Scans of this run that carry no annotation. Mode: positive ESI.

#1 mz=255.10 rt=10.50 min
Peak m/z | RA
--- | ---
236.9154 | 9999
209.0211 | 3149
238.0379 | 2729
211.0186 | 2578
227.0656 | 2459
212.9656 | 2455
199.1635 | 2228
219.1080 | 2140
195.0471 | 1952
222.9305 | 1177
131.0087 | 1066
185.2191 | 826
168.1298 | 806
193.9405 | 799
180.9223 | 669
239.9883 | 635
171.0639 | 585
148.9942 | 540
212.0139 | 520
178.1675 | 510
138.1050 | 455
156.9542 | 436
170.0152 | 413
142.9354 | 382
225.9673 | 379
195.9658 | 373
161.1579 | 359
168.9145 | 333
146.8592 | 329
98.9998 | 319
173.0000 | 294
197.9236 | 272
224.8756 | 267
107.0290 | 260
104.8725 | 222
197.1262 | 217

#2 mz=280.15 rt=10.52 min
Peak m/z | RA
--- | ---
247.9688 | 9999
262.0240 | 5771
262.8864 | 3669
217.0759 | 3462
244.9763 | 1494
201.9133 | 819
212.0656 | 790
252.0062 | 621
236.1702 | 586
220.0796 | 570
238.1181 | 546
244.1328 | 545
234.1244 | 540
195.0115 | 464
191.9717 | 425
252.8312 | 393
167.9476 | 355
219.0585 | 340
207.9489 | 306
120.9930 | 284
175.1694 | 284
196.0199 | 274
247.1009 | 271
136.0926 | 230
265.1876 | 220
148.1446 | 211
171.9039 | 205

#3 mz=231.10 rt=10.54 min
Peak m/z | RA
--- | ---
184.9682 | 9999
212.9476 | 5180
188.9525 | 2381
187.0509 | 1837
170.9275 | 1311
173.0466 | 1206
202.9441 | 1186
174.8720 | 1027
144.9677 | 908
97.9628 | 882
214.0713 | 831
138.9265 | 812
145.9406 | 731
158.9922 | 556
216.0190 | 474
160.9962 | 470
98.9370 | 469
185.9485 | 439
199.0165 | 425
156.9892 | 418
138.0225 | 410
147.0136 | 401
172.1170 | 330
119.0099 | 280
116.9172 | 272
117.9055 | 266
127.0087 | 253
102.9455 | 215
188.0178 | 212
125.9788 | 209
132.8904 | 208

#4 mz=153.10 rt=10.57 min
Peak m/z | RA
--- | ---
135.0162 | 9999
120.8466 | 7343
83.9504 | 5161
95.0604 | 4970
135.9630 | 3230
109.0364 | 2766
125.0037 | 2218
106.9643 | 1340
123.8683 | 633

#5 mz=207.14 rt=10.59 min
Peak m/z | RA
--- | ---
188.9687 | 9999
150.9090 | 5292
132.9326 | 3654
165.0886 | 3591
161.0685 | 3003
71.9017 | 1979
129.0006 | 1835
144.9631 | 1451
179.0952 | 1432
174.7934 | 1411
149.1477 | 1334
89.0481 | 1181
119.0039 | 1178
146.9188 | 1148
163.1041 | 1021
136.9826 | 968
192.0589 | 901
177.1153 | 699
106.9919 | 602
123.0068 | 498
190.1792 | 485
100.9375 | 395
135.0979 | 390
178.0379 | 379
105.1203 | 365
142.9476 | 365
147.8194 | 327
80.9173 | 291
171.0814 | 269
124.9845 | 261
150.1566 | 255
117.0797 | 251
121.0723 | 226
95.0445 | 201

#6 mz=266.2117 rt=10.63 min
Peak m/z | RA
--- | ---
251.0089 | 9999
250.0140 | 2815
233.0190 | 1870
240.0412 | 735
221.9696 | 544
236.0205 | 511
226.1140 | 283
208.9702 | 216
204.9309 | 211
237.0997 | 208
183.0284 | 204

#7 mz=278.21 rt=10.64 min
Peak m/z | RA
--- | ---
260.9871 | 9999
260.0065 | 7831
209.9001 | 3706
242.9691 | 3459
232.0969 | 2004
236.1795 | 1330
222.0288 | 1269
250.0181 | 1261
246.0253 | 1180
204.0517 | 994
179.8834 | 714
178.9364 | 707
235.0151 | 702
200.9542 | 547
165.0365 | 489
263.0709 | 467
217.1544 | 426
197.0350 | 418
233.1281 | 414
258.9640 | 395
150.0404 | 372
153.1667 | 307
247.0985 | 283
192.9372 | 258
144.0121 | 242
249.2825 | 231
220.2266 | 224
194.1536 | 220
150.9552 | 209

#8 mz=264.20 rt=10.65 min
Peak m/z | RA
--- | ---
245.9966 | 9999
231.9448 | 4538
246.9215 | 3632
235.9585 | 3166
222.0862 | 3088
199.8923 | 2247
137.0842 | 1505
204.1036 | 1337
237.0348 | 1252
217.9480 | 1011
228.1193 | 969
198.9995 | 693
221.0156 | 632
207.8966 | 583
233.9163 | 579
134.1684 | 579
219.0427 | 490
166.8365 | 464
192.1663 | 463
234.8828 | 457
165.8924 | 448
187.0758 | 413
93.0262 | 359
150.1144 | 335
182.8747 | 318
249.1989 | 314
190.1302 | 294
179.0364 | 278
159.9542 | 254
176.0428 | 245
182.0522 | 221

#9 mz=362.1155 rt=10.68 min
Peak m/z | RA
--- | ---
315.9842 | 9999
275.9836 | 6415
344.0082 | 3722
345.0486 | 913
330.2511 | 510
229.0973 | 510
298.1153 | 332
301.2358 | 290
327.0623 | 237
258.0799 | 225

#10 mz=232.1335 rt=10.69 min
Peak m/z | RA
--- | ---
216.9766 | 9999
216.0482 | 3259
188.0196 | 2805
205.9579 | 1982
178.0406 | 1969
205.0369 | 1500
147.9549 | 1009
192.0880 | 911
174.1205 | 764
175.9936 | 729
146.0620 | 727
175.0185 | 638
190.9670 | 626
201.9470 | 617
203.8449 | 587
160.1192 | 505
119.9165 | 442
219.1203 | 440
112.8580 | 252
90.9833 | 234
218.2249 | 230
173.0333 | 226
118.9474 | 205

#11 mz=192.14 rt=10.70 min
Peak m/z | RA
--- | ---
174.0167 | 9999
174.9499 | 1027
156.0715 | 925
115.9718 | 350
107.9499 | 277
149.8754 | 276
163.9369 | 271
133.9317 | 225
136.0034 | 221
133.0275 | 204

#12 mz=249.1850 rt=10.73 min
Peak m/z | RA
--- | ---
231.0279 | 9999
175.0174 | 8432
189.0354 | 3796
192.9752 | 2184
203.0038 | 1468
187.0538 | 1278
133.0138 | 1136
166.9627 | 1035
190.9958 | 900
173.0083 | 881
207.0382 | 795
146.9692 | 674
213.0033 | 475
118.9363 | 356
178.9738 | 280
205.0536 | 268
176.9972 | 257
121.0077 | 252
161.0207 | 247

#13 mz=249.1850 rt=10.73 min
Peak m/z | RA
--- | ---
189.1636 | 9999
133.1009 | 9125
147.1166 | 8944
175.1480 | 8481
119.0852 | 8100
121.1008 | 6738
149.1324 | 5966
189.1273 | 5483
173.1324 | 5400
187.1481 | 4404
161.0961 | 3562
145.1009 | 3527
231.1742 | 3220
161.1322 | 3210
123.1166 | 3142
107.0852 | 3098
135.1165 | 2983
191.1432 | 2505
177.1270 | 2502
207.1741 | 2389
135.0802 | 2361
159.1169 | 2262
175.1115 | 2220
249.1852 | 2136
171.1167 | 1830
121.0644 | 1559
105.0696 | 1543
123.0802 | 1448
131.0853 | 1390
95.0852 | 1311
109.1007 | 1277
93.0697 | 1243
205.1584 | 1241
163.1480 | 1235
137.0960 | 1207
193.1217 | 1062

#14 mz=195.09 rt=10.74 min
Peak m/z | RA
--- | ---
176.9596 | 9999
149.0278 | 6943
137.8828 | 2766
167.0461 | 982
124.9726 | 866
134.8830 | 634
152.9364 | 618
162.9816 | 561
132.9822 | 397
139.0184 | 397
159.1203 | 329
88.9544 | 285
111.0615 | 235
119.0236 | 218

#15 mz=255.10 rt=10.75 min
Peak m/z | RA
--- | ---
236.9646 | 9999
208.9762 | 3117
227.0255 | 2253
223.0813 | 2185
213.0188 | 1887
167.0319 | 1717
238.0455 | 1498
195.2071 | 1476
199.1057 | 1249
169.0258 | 1182
176.8900 | 956
239.7870 | 713
211.2339 | 685
195.9180 | 658
185.0061 | 579
180.8971 | 571
194.1230 | 526
193.0067 | 504
226.0407 | 490
170.1126 | 481
173.0405 | 462
190.8220 | 431
147.0376 | 407
165.8583 | 383
197.0373 | 369
187.1589 | 322
218.8709 | 305
174.8657 | 295
189.1155 | 272
104.9416 | 257

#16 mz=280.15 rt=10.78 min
Peak m/z | RA
--- | ---
247.9870 | 9999
262.0223 | 5942
262.9869 | 4248
245.0284 | 3850
120.9477 | 3476
220.1005 | 2287
142.8448 | 2269
252.1741 | 1966
212.1017 | 1767
233.9883 | 1667
166.0280 | 1429
237.9871 | 1273
217.1254 | 765
233.2428 | 687
251.1509 | 561
223.1183 | 554
265.0781 | 521
224.0901 | 481
165.0884 | 455
160.9968 | 412
191.9798 | 391
244.1691 | 359
177.9513 | 355
183.1083 | 353
221.9238 | 343
216.0051 | 343
237.0785 | 334
249.0017 | 304
207.9547 | 284
205.0291 | 257
242.3028 | 225
199.2072 | 211

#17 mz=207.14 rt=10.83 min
Peak m/z | RA
--- | ---
150.9628 | 9999
189.0340 | 5756
165.0233 | 2275
132.9484 | 2004
160.9574 | 1235
179.0363 | 1226
146.8667 | 1145
176.8648 | 1137
174.9509 | 1134
145.0896 | 788
88.9020 | 699
191.0396 | 676
72.0149 | 645
119.0903 | 594
136.9759 | 495
163.0502 | 456
128.9332 | 448
104.9210 | 270
161.8636 | 257
108.9230 | 229

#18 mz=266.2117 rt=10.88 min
Peak m/z | RA
--- | ---
250.9910 | 9999
233.0323 | 2583
250.0809 | 1060
222.1031 | 360
252.9977 | 272
240.0709 | 221

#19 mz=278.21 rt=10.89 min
Peak m/z | RA
--- | ---
260.0331 | 9999
261.0764 | 7441
209.9586 | 5351
148.9972 | 3257
203.9288 | 2780
243.2740 | 2403
149.9394 | 2060
262.9639 | 1981
236.1082 | 1743
249.0622 | 1620
232.0455 | 1426
222.0738 | 1327
206.0155 | 956
246.1154 | 926
217.0568 | 907
250.1632 | 804
221.1558 | 677
176.1350 | 664
179.1216 | 610
201.0597 | 604
198.8560 | 584
218.1300 | 563
133.9215 | 507
179.9611 | 496
220.1655 | 429
203.1238 | 415
207.9965 | 387
229.9566 | 381
233.1195 | 337
162.1573 | 335
133.0343 | 332
250.9103 | 316
228.9672 | 283
257.9477 | 265
120.8781 | 258
227.9583 | 254

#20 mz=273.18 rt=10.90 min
Peak m/z | RA
--- | ---
254.9827 | 9999
245.0051 | 4934
227.0636 | 2614
185.1686 | 1908
212.9917 | 1644
215.0272 | 1316
188.9670 | 1176
229.0665 | 1158
167.0839 | 1115
258.0151 | 1081
216.9748 | 1023
256.1585 | 922
243.0387 | 919
174.8911 | 705
197.1027 | 605
230.8941 | 604
199.0577 | 593
227.9133 | 588
209.1103 | 576
188.1023 | 561
145.0957 | 537
241.1399 | 507
195.1714 | 487
148.9701 | 464
237.0322 | 427
206.8713 | 378
121.0286 | 363
200.8958 | 361
170.8680 | 330
183.0202 | 327
203.0803 | 314
192.9874 | 314
128.9651 | 306
210.8071 | 297
187.0329 | 255
190.9607 | 239

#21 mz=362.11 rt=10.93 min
Peak m/z | RA
--- | ---
316.0001 | 9999
344.0912 | 8900
275.9373 | 5004
330.8962 | 1364
345.0202 | 1238
326.9353 | 1154
326.1614 | 304
300.1478 | 272

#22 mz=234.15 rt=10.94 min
Peak m/z | RA
--- | ---
216.9757 | 9999
188.0113 | 3054
215.9456 | 2459
206.0883 | 1432
160.0558 | 1210
148.0281 | 962
191.9471 | 900
175.0318 | 850
178.0286 | 730
173.9918 | 651
163.8985 | 420
146.0236 | 391
136.0583 | 338
122.0244 | 293
176.1652 | 246

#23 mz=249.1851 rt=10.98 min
Peak m/z | RA
--- | ---
231.0822 | 9999
174.9925 | 1849
188.9792 | 1548
206.9961 | 1001
212.9897 | 886
203.0420 | 662
190.9539 | 643
192.9691 | 625
172.9830 | 622
160.9325 | 404
205.0731 | 309
133.0154 | 296
187.0402 | 268
147.0061 | 221
167.0890 | 212

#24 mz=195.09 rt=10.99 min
Peak m/z | RA
--- | ---
137.8895 | 9999
176.9316 | 9179
148.9512 | 3615
135.0357 | 2942
163.0233 | 2605
110.9625 | 2154
166.8783 | 2003
153.0385 | 1050
138.9579 | 815
89.0430 | 628
150.9840 | 627
135.8635 | 565
159.1041 | 561
93.0139 | 421
133.1270 | 412
94.8608 | 408
125.0769 | 376
69.0021 | 370
121.0189 | 317
131.0971 | 290
109.0371 | 261
165.0004 | 254
179.9930 | 246
82.8744 | 201

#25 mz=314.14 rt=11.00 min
Peak m/z | RA
--- | ---
296.0058 | 9999
165.9377 | 6489
268.0123 | 2411
137.8790 | 1671
297.0364 | 489
285.9700 | 475
285.0724 | 421
254.0711 | 365
282.0375 | 344
272.3368 | 268
158.0878 | 260
109.9185 | 245
149.0138 | 235
279.0713 | 234
270.0500 | 219
164.0452 | 201

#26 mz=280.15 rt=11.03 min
Peak m/z | RA
--- | ---
261.9882 | 9999
248.0211 | 9301
245.0336 | 3950
263.0775 | 3789
252.0563 | 3559
220.1344 | 3005
205.8701 | 2783
265.1242 | 2612
234.1905 | 1597
161.1833 | 1306
226.2792 | 870
223.9019 | 790
191.9830 | 771
221.2810 | 674
235.0339 | 597
222.9518 | 589
235.9608 | 552
202.0897 | 474
237.2534 | 454
166.0742 | 452
152.1144 | 392
154.0403 | 357
146.1165 | 352
253.0241 | 315
174.8819 | 296
212.0259 | 275
249.7999 | 268
263.7946 | 261
149.8847 | 242
207.2209 | 232
225.1269 | 223
180.0345 | 215
238.9712 | 211

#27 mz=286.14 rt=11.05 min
Peak m/z | RA
--- | ---
268.0747 | 9999
222.0552 | 7543
254.1365 | 4746
258.0973 | 3513
268.8798 | 3064
239.9767 | 2971
223.9502 | 2746
242.1312 | 2737
251.0129 | 2400
226.1179 | 1955
201.0368 | 1428
228.0342 | 1366
250.1356 | 1333
212.1061 | 1327
230.0324 | 1131
188.1035 | 1089
223.0859 | 1006
244.0018 | 901
197.2545 | 596
111.8623 | 507
271.0850 | 476
158.1752 | 468
194.9541 | 458
161.0298 | 450
258.9164 | 411
216.0744 | 400
154.8721 | 370
245.0044 | 360
133.9106 | 359
202.0165 | 348
184.9983 | 347
125.0433 | 345
154.0485 | 307
162.0266 | 301
187.0415 | 298
175.0396 | 295

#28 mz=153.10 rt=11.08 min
Peak m/z | RA
--- | ---
120.9341 | 9999
134.8343 | 3213
111.0372 | 2673
125.0293 | 2568
84.0098 | 2268
138.8907 | 2038
106.9701 | 1872
94.9604 | 982
70.0453 | 650
69.0833 | 202

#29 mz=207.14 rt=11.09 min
Peak m/z | RA
--- | ---
189.0066 | 9999
150.9097 | 4397
132.9229 | 3108
164.8872 | 2983
147.0670 | 2210
149.0181 | 2198
161.0176 | 1808
144.8641 | 1632
179.0060 | 1266
71.8991 | 1262
88.9212 | 1118
163.0865 | 1069
175.0025 | 1040
190.9515 | 712
136.9879 | 652
94.8793 | 633
118.9155 | 629
129.0576 | 614
191.9963 | 555
108.9859 | 459
125.0543 | 283
106.9177 | 269
120.9182 | 269
131.8634 | 267
170.9826 | 254
135.0601 | 232
177.1556 | 211

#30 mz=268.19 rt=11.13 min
Peak m/z | RA
--- | ---
250.0862 | 9999
251.0042 | 8178
226.0858 | 4350
235.8666 | 4314
233.0090 | 3549
222.1633 | 3396
190.0440 | 2519
253.0856 | 2466
232.2337 | 2123
188.9918 | 2007
132.1150 | 1788
240.9064 | 1644
161.9634 | 1500
239.9563 | 1434
211.1302 | 1081
237.0055 | 1033
93.8981 | 941
202.8969 | 864
220.9835 | 815
97.9989 | 756
225.1189 | 727
169.0130 | 705
200.2315 | 696
195.9383 | 611
158.9938 | 607
103.8996 | 564
194.0411 | 564
239.0041 | 524
193.0337 | 515
182.8748 | 508
150.0833 | 504
182.2008 | 493
201.1226 | 465
209.0480 | 433
140.1273 | 406
108.8881 | 375

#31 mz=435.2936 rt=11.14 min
Peak m/z | RA
--- | ---
418.1803 | 9999
418.9590 | 6972
373.0762 | 4282
427.0286 | 3689
400.8086 | 2347
408.1761 | 1332
361.9458 | 995
234.8409 | 848
306.1696 | 662
404.0389 | 651
390.3743 | 632
400.1708 | 597
380.1708 | 541
378.0389 | 529
347.1360 | 435
289.1379 | 428
331.1719 | 387
355.9510 | 317
401.3629 | 275
350.0340 | 274
329.2404 | 254
302.6706 | 242
354.0879 | 237
318.0855 | 223
345.9769 | 216
310.1516 | 200
297.9246 | 200

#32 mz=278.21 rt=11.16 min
Peak m/z | RA
--- | ---
260.1219 | 9999
209.8919 | 7431
261.1053 | 5703
245.8440 | 3325
236.0618 | 3142
179.9315 | 3049
242.9333 | 2622
234.0337 | 2549
250.1096 | 2247
232.0997 | 1999
218.0614 | 1916
199.1074 | 1765
262.9659 | 1461
207.9080 | 1219
249.1278 | 1210
217.1540 | 1042
197.9813 | 1030
148.9020 | 920
201.0928 | 910
160.0658 | 908
150.0376 | 815
179.0055 | 812
192.0246 | 767
123.1469 | 708
248.0589 | 691
166.1202 | 685
264.2010 | 671
216.1478 | 655
145.0614 | 622
206.2036 | 493
234.8743 | 473
251.1258 | 413
134.1125 | 376
165.0293 | 373
132.9737 | 360
241.8785 | 328

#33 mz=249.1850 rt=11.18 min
Peak m/z | RA
--- | ---
231.0221 | 9999
207.0465 | 2389
189.0177 | 1936
174.9397 | 1025
213.1322 | 1022
202.9903 | 877
150.9493 | 559
172.9854 | 538
160.9695 | 503
190.9641 | 408
192.9575 | 399
147.0641 | 351
220.9350 | 324
186.9595 | 313
205.0343 | 312
133.0130 | 250

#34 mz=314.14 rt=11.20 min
Peak m/z | RA
--- | ---
165.9786 | 9999
296.0114 | 8866
268.0109 | 2370
137.8478 | 1578
286.0765 | 605
284.9851 | 505
297.0746 | 459
149.0201 | 427
281.9998 | 355
239.9571 | 341
272.0290 | 260

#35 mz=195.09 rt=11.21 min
Peak m/z | RA
--- | ---
176.9288 | 9999
148.9313 | 8354
137.9075 | 2612
167.0824 | 1332
110.8519 | 1243
135.0196 | 1177
163.0128 | 953
138.8275 | 674
152.9361 | 658
108.9565 | 510
124.9799 | 485
133.0056 | 417
92.9450 | 395
120.9239 | 366
159.0421 | 319
88.9882 | 300
106.8455 | 293
151.0121 | 266
179.9037 | 245
97.0179 | 225

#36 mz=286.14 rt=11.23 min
Peak m/z | RA
--- | ---
200.9359 | 9999
267.9982 | 6865
222.1046 | 4177
269.0277 | 3132
254.1145 | 2529
224.1373 | 2331
240.0289 | 1555
258.0335 | 1147
226.0955 | 945
251.0597 | 734
134.9262 | 630
242.1493 | 395
207.1790 | 371
244.0611 | 344
213.1577 | 328
188.0565 | 327
229.9483 | 310
253.1286 | 305
215.0916 | 297
212.0319 | 291
250.0415 | 288
228.1480 | 282
257.1075 | 251
173.0271 | 233
201.9902 | 209

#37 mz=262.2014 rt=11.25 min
Peak m/z | RA
--- | ---
246.0569 | 9999
247.1175 | 3010
221.9601 | 2531
200.1268 | 1933
248.9310 | 1691
218.1160 | 1588
203.9875 | 1317
220.1048 | 1200
190.1053 | 865
219.1134 | 853
236.0174 | 831
172.9617 | 749
187.1024 | 734
176.1554 | 676
228.9946 | 603
191.0157 | 588
181.0673 | 531
227.9909 | 468
235.2487 | 426
206.0239 | 424
135.1047 | 410
208.0036 | 381
166.0314 | 379
231.9503 | 343
216.2362 | 323
182.0612 | 310
185.9647 | 296
193.7831 | 281
203.1210 | 266
189.0449 | 255
175.2000 | 244
230.9445 | 225
161.9695 | 222
126.0311 | 210
192.1305 | 207
174.2191 | 205

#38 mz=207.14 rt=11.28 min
Peak m/z | RA
--- | ---
188.9760 | 9999
151.0118 | 4248
164.9825 | 4245
132.9018 | 3552
88.8892 | 1947
162.9955 | 1941
148.9528 | 1695
161.0883 | 1672
144.8987 | 1445
146.9232 | 1372
118.9924 | 1238
178.8571 | 1144
71.9440 | 1088
134.9738 | 693
171.0340 | 650
129.0087 | 627
191.8727 | 455
109.0719 | 395
190.9474 | 347
121.0648 | 341
137.0189 | 332
94.9273 | 314
110.9904 | 286
82.9691 | 246
162.0204 | 226
131.8317 | 223
131.0021 | 206

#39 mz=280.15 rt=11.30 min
Peak m/z | RA
--- | ---
247.9685 | 9999
262.0601 | 6650
263.1036 | 3647
211.7870 | 1460
265.1536 | 1440
220.0317 | 1363
200.0009 | 1221
234.0316 | 1093
194.9419 | 1037
245.1162 | 814
224.0204 | 727
244.0602 | 698
168.0309 | 693
222.1222 | 621
223.0768 | 485
237.9528 | 481
121.1515 | 411
174.0113 | 405
252.1115 | 397
193.9738 | 344
220.9608 | 321
250.9262 | 305
202.0083 | 298
235.1459 | 258
210.2557 | 252
131.0493 | 240
239.1574 | 233
145.9911 | 229
149.9963 | 219
232.9918 | 207
218.9756 | 206

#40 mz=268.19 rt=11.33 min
Peak m/z | RA
--- | ---
249.9766 | 9999
250.9443 | 5327
233.0934 | 3486
240.1138 | 2793
253.0134 | 2636
226.1320 | 1958
236.0901 | 1958
241.0753 | 1720
210.1614 | 1492
183.1903 | 1389
207.8499 | 1385
232.1267 | 936
222.0389 | 888
208.9274 | 855
212.0145 | 725
252.0392 | 723
211.1188 | 718
237.9723 | 711
200.9548 | 709
146.0174 | 688
197.0918 | 653
193.8646 | 596
169.1186 | 529
184.0617 | 516
185.1216 | 515
157.0528 | 486
158.9103 | 476
163.9915 | 464
109.9144 | 460
255.1660 | 419
195.0873 | 417
114.0854 | 400
125.9605 | 380
190.0615 | 380
223.9174 | 378
156.0122 | 373

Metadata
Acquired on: LTQ Orbitrap XL
Preparation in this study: LC-HRMS/MS on LTQ Orbitrap XL, positive electrospray ionization mode.
Study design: Non-target screening of polar organic contaminants in Swiss wastewater effluent using high resolution MS/MS.
Sample: method: positive mode, LTQ Orbitrap XL; material: wastewater effluent
Data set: Characterising Swiss Wastewater with HR-MS/MS 2014
